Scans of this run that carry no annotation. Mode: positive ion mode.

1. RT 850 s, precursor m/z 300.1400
strong (>30%): 240.0374 241.0170 283.3032
medium (5-30%): 81.0459 164.1269 190.1929 200.1404 209.2329 243.0083 245.2626 255.8543 256.9502 259.2760 272.1246

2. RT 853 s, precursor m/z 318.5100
strong (>30%): 207.1327 223.2660 259.0821 262.9706 276.1944 283.0464 286.1401 288.9483 300.2716 301.0758
medium (5-30%): 190.9568 217.1700 232.7306 271.7498

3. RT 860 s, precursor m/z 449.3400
strong (>30%): 141.1554 142.1646 290.1812 291.1987 431.2760
medium (5-30%): 289.2379 307.1830 308.3187 309.1775 386.9661 389.0767 391.0135 417.1746 432.3308

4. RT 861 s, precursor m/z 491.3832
strong (>30%): 270.2735 433.3512 435.1765 473.4087 474.5386 483.4799
medium (5-30%): 174.1954 371.2087 432.4342 436.1649 447.2417 455.1356 456.2499 482.6831

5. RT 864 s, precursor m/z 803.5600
strong (>30%): 219.1499 220.1330 786.3967
medium (5-30%): 203.1701 221.1679 730.6260 784.9642
weak (<5%): 729.8655

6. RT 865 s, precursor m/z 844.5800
strong (>30%): 306.7113 626.3553 785.1405 786.5466 787.5947 788.6763
medium (5-30%): 590.3856 620.6109 624.9267 644.5261 715.1828 791.4688 802.3773 827.5179

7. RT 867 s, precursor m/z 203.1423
strong (>30%): 133.0897 161.1437 175.1711 185.1380
medium (5-30%): 109.0993 119.0667 121.1328 143.1485 145.1229 161.9049 170.1019
weak (<5%): 173.1302

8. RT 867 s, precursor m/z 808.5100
strong (>30%): 808.5137
medium (5-30%): 152.0067 370.1734 371.1765 589.3441 590.3469
weak (<5%): 153.0107 219.1742 220.1775 241.1562 242.1595 372.1792 588.3406

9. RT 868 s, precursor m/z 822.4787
strong (>30%): 604.3019 766.4379
medium (5-30%): 386.1751 518.3145 548.3053
weak (<5%): 300.1215

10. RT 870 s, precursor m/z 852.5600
strong (>30%): 571.9069 634.4029 767.2305 768.4488 794.5581 808.8988 816.3325 834.3441 835.5763
medium (5-30%): 506.2561 532.4415 591.3958 633.1708 790.9512

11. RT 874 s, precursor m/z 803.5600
strong (>30%): 219.1724 220.1346 786.3620
medium (5-30%): 203.2316 221.1283 730.4981 784.9971
weak (<5%): 204.0997

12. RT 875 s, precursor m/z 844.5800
strong (>30%): 408.3930 582.1933 601.6202 625.4682 626.3813 644.2532 728.2089 732.4808 757.8466 776.0414 786.1013 787.3138 808.4342 826.9484

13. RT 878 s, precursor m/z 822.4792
strong (>30%): 604.2986 766.4506 794.5444
medium (5-30%): 257.1660 370.1598 386.2200 518.3323 588.3289 764.5577
weak (<5%): 736.8710

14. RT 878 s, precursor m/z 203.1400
strong (>30%): 143.0842 161.0435
medium (5-30%): 133.1657 157.9727 162.1379 175.2225 185.0896 187.2297

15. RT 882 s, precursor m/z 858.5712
strong (>30%): 640.1718 773.4805 798.5271 799.7446 800.4500 822.6270 840.4930
medium (5-30%): 422.1458 729.0244 774.1492 801.3632 802.4661 820.4444 841.5394

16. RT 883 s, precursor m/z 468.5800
strong (>30%): 132.0391 329.1425 451.3496
medium (5-30%): 85.0918 116.1211 134.9771 358.4213 382.9129 408.3502 409.1802 410.3330 411.1400 450.3301 459.6980

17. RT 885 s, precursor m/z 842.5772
strong (>30%): 533.1591 726.8613 756.9404 757.8875 781.8463 783.5542 784.2482 806.2828 824.6503
medium (5-30%): 486.2565 741.5399 785.3545 793.1915 825.6655

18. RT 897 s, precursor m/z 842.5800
strong (>30%): 430.2062 533.2652 740.6409 757.0334 757.9625 779.3302 782.2408 783.1119 784.4372 824.9036
medium (5-30%): 726.2762 768.8828 785.3917 806.6616

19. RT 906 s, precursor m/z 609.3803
strong (>30%): 419.1674 475.2383 553.3397 591.4432
medium (5-30%): 283.1414 307.2255 363.1408 525.1828 549.1533 551.1818 572.5255 573.3425 592.4808
weak (<5%): 565.4831

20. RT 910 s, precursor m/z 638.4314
strong (>30%): 526.1839 582.2448
medium (5-30%): 327.0553 337.0189 393.0853 394.0910 470.3303 525.1719 581.2433
weak (<5%): 215.8019 305.3553 401.0958 429.8369 504.2202

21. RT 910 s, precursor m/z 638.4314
strong (>30%): 582.1956
medium (5-30%): 548.4921 580.3664 581.2645 629.6366
weak (<5%): 526.2474 552.9547 578.2281 602.3676 620.3049 621.4301

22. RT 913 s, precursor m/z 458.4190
strong (>30%): 174.1683 325.2906 458.4131
medium (5-30%): 156.0991 440.4079

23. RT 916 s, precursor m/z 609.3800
strong (>30%): 283.1591 419.2510 475.1630 524.6689 549.4006 551.0991 553.2072 590.7407 591.5276 592.4059 600.1999
medium (5-30%): 409.3239 523.5649 527.4051

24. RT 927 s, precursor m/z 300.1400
strong (>30%): 282.1208 283.2329
medium (5-30%): 138.1036 146.0927 168.0980 214.8935 217.1115 236.1713 237.1313 240.0195 240.9910 241.9161 258.2398 270.9128

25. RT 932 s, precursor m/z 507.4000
strong (>30%): 395.1320 447.0133 448.2997 489.4880
medium (5-30%): 224.9670 253.1903 271.0434 421.9394 422.8214 471.6540 477.2408 488.6603 490.3879 499.2493

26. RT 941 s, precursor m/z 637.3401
strong (>30%): 375.1134 431.1751
medium (5-30%): 353.1956 367.2369 581.2800
weak (<5%): 311.1514 337.2915 385.2318

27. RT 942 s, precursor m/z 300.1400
strong (>30%): 240.0566 282.3038 283.1558
medium (5-30%): 54.9278 90.0990 128.9512 153.1147 198.9984 206.1243 215.2567 225.1129 256.8668 271.8890 273.0635

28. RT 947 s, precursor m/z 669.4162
strong (>30%): 611.3322
medium (5-30%): 551.0256 609.1625 613.2748 623.2910 651.9240
weak (<5%): 632.9254

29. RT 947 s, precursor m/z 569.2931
strong (>30%): 457.1690
medium (5-30%): 401.1069 513.2316

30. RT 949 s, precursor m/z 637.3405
strong (>30%): 375.1088 431.1633
medium (5-30%): 353.1758 367.1828 581.2616
weak (<5%): 297.0903 311.1164 385.1862

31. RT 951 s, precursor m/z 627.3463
strong (>30%): 469.2794
medium (5-30%): 341.3344 541.8931 567.3268 569.2644 591.1564 609.3969
weak (<5%): 340.3101 469.8830

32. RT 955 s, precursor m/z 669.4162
strong (>30%): 583.8660 611.3593 651.6979
medium (5-30%): 453.4204 549.2734 577.5197 584.4732 606.2786 613.3579 634.0054 637.3597 638.1083 650.4265 652.5529

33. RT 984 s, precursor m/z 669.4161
strong (>30%): 499.2388 555.3025 556.3066
medium (5-30%): 443.1617 500.2426 611.3637 612.3682
weak (<5%): 150.8190 235.1336 305.3058 309.2328 470.4937 519.6342 629.1481

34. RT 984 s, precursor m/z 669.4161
strong (>30%): 611.4138
weak (<5%): 584.3592

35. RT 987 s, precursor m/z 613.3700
strong (>30%): 500.2430 501.2457
medium (5-30%): 444.1800 445.1835 499.2399 556.3043 557.3088

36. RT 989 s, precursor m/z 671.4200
strong (>30%): 612.3730
medium (5-30%): 395.0075 553.5160 611.2665 613.3549 652.5291 653.3739
weak (<5%): 555.1549 585.7510 614.0523 616.3422

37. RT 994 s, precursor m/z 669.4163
strong (>30%): 611.4257
medium (5-30%): 635.3445

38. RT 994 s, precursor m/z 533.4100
strong (>30%): 275.1347 346.2077 347.1746 515.2965
medium (5-30%): 111.0816 273.1734 274.1608 291.1846 292.1695 293.1531 345.2074
weak (<5%): 125.1225 167.1581 185.1515

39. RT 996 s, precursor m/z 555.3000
strong (>30%): 313.1805 314.1839 499.2393
medium (5-30%): 263.1984 264.2015 315.1757 443.1765
weak (<5%): 555.3035

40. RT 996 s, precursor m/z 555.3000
strong (>30%): 313.1360 314.1428 499.2001
medium (5-30%): 315.1375

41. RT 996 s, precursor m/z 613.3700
strong (>30%): 500.2429 501.2455
medium (5-30%): 444.1805 445.1833 556.3057 557.3086
weak (<5%): 499.2411

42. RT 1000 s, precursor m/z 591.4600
strong (>30%): 533.4664 573.4147 574.4593 591.4606
medium (5-30%): 506.0005 530.8657 531.6196 532.5398 555.0870 557.9453 572.5301
weak (<5%): 559.5036 565.4537 576.1986

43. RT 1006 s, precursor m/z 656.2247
strong (>30%): 607.1495
medium (5-30%): 237.0256 606.5333

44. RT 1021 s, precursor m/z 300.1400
strong (>30%): 282.1609 283.1992
medium (5-30%): 80.9970 100.1182 114.1050 157.9605 206.9868 215.0219 225.0634 232.2333 240.1426 241.1409 245.1384 285.1097

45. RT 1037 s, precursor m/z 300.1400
strong (>30%): 199.1775 264.2447 282.1962 283.1844 283.8430 292.1883
medium (5-30%): 123.0878 133.1073 212.2285 215.0262 240.0526 241.0683 241.9583 244.1431

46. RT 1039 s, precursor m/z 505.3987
strong (>30%): 487.3300 488.2687 496.9586 505.3935
medium (5-30%): 377.6570 385.3460 388.2045 421.0052 443.2252 444.5276 445.8835 463.2266 474.8299 497.7180

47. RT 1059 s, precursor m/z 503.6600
strong (>30%): 503.6598
medium (5-30%): 502.6540
weak (<5%): 503.3345 503.4393 503.4730 503.5083 503.5416 503.7817 503.8148 503.8492 503.8839 503.9174 503.9850

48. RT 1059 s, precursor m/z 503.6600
strong (>30%): 443.0547 444.0568 445.1438 485.3332 486.3261
medium (5-30%): 405.3666 414.9912 418.0723 419.0544 421.1114 448.7521 467.2462 487.2064 494.6895

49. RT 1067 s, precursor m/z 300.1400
strong (>30%): 282.2768 283.2469
medium (5-30%): 121.0614 142.1301 181.9891 215.1775 226.1037 241.0656 242.0020 245.1396 254.1919 257.2808 265.2014 281.2195

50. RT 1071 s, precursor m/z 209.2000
strong (>30%): 149.0392 167.0320 191.0292
medium (5-30%): 139.1541 182.2224

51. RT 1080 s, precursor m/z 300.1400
strong (>30%): 282.2650 283.2206
medium (5-30%): 185.1401 199.1120 216.1777 238.0707 240.2090 241.1438 244.2270 245.1534 253.3157 258.1015 259.0260 264.0842

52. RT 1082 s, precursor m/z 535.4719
strong (>30%): 209.1682 253.1910
medium (5-30%): 121.0231 123.1351 135.0964 137.1710 149.1142 191.1867 235.1564 265.2286 461.3940 479.3863 517.4102 526.8352

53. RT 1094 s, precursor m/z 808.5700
strong (>30%): 184.0088
medium (5-30%): 184.9963 186.0359 726.6161

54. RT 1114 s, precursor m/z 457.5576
strong (>30%): 120.9781

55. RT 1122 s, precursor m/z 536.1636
strong (>30%): 149.0447 281.0509 299.0615 415.0365
medium (5-30%): 147.0656 221.0842 223.0634 326.9657 341.0174 344.9763 359.0284

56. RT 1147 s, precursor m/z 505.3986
strong (>30%): 447.2798 487.3900 488.2675 497.0861 505.3939
medium (5-30%): 319.3481 363.2001 419.9751 430.6939 445.3053 463.1415 469.1733 475.2928 489.0815

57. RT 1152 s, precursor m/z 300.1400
strong (>30%): 137.1819 229.0418 245.1189 268.2354 282.1121 283.1572
medium (5-30%): 146.1408 214.9119 240.1422 240.9847 244.0801 258.9708 270.3338 291.2830

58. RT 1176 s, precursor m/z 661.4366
strong (>30%): 549.3123 605.3749 661.4379
medium (5-30%): 493.2501

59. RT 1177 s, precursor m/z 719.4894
strong (>30%): 184.0234
medium (5-30%): 185.1138 701.4139 719.4938
weak (<5%): 687.5247 702.5054

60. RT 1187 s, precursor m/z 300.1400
strong (>30%): 144.0249 171.1078 240.1269 242.0706 283.3030
medium (5-30%): 111.1142 201.1888 236.1019 240.8586 242.9828 244.0460 264.2160 270.1396 281.1827

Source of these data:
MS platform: LTQ Velos ETD
Sample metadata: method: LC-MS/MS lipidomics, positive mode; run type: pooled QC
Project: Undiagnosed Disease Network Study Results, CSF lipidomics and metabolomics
